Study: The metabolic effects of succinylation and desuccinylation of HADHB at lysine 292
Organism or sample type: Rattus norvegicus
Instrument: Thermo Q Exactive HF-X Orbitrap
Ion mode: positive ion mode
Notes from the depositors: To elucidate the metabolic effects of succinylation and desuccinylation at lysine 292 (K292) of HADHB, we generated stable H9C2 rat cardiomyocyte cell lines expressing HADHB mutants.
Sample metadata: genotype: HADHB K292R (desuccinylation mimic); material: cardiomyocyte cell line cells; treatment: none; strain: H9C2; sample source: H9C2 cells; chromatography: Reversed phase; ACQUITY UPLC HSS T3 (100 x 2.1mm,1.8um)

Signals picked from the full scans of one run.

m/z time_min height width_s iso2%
120.026 8.77 2.3e7 3 -
91.006 8.77 2.3e7 4 -
724.524 8.77 2.3e7 4 -
89.009 8.77 2.1e7 4 -
100.012 8.77 2.0e7 3 -
748.528 8.77 1.7e7 4 -
114.017 8.77 1.7e7 8 -
97.992 8.77 1.6e7 5 -
153.993 8.77 1.5e7 5 -
98.014 8.77 1.4e7 4 -
133.033 8.77 1.4e7 3 -
133.530 8.77 1.3e7 4 -
238.027 8.77 1.3e7 44 -
123.049 8.77 1.2e7 4 -
401.765 8.77 1.2e7 4 -
202.994 8.77 1.2e7 5 -
207.017 8.77 1.1e7 3 -
104.031 8.77 1.1e7 4 -
183.010 8.77 1.1e7 3 -
184.073 8.77 1.1e7 6 -
99.513 8.77 1.1e7 4 -
157.988 8.77 1.0e7 4 -
90.009 8.77 1.0e7 17 -
110.021 8.79 1.2e9 34 -
89.507 8.79 1.5e8 5 -
110.522 8.79 1.1e8 34 -
109.023 8.79 7.6e7 34 11
403.361 8.79 5.0e7 7 -
151.005 8.79 2.1e7 21 -
393.739 8.79 1.1e7 4 -
399.763 8.80 2.6e7 6 -
83.061 8.85 1.4e8 58 -
89.507 8.87 1.0e8 4 -
140.011 8.93 9.6e6 31 -
89.507 8.95 1.2e8 4 -
187.045 8.99 2.2e7 31 -
89.071 9.03 1.1e7 19 -
89.507 9.06 1.5e8 7 -
98.513 9.06 1.4e8 46 -
126.033 9.06 1.7e7 38 -
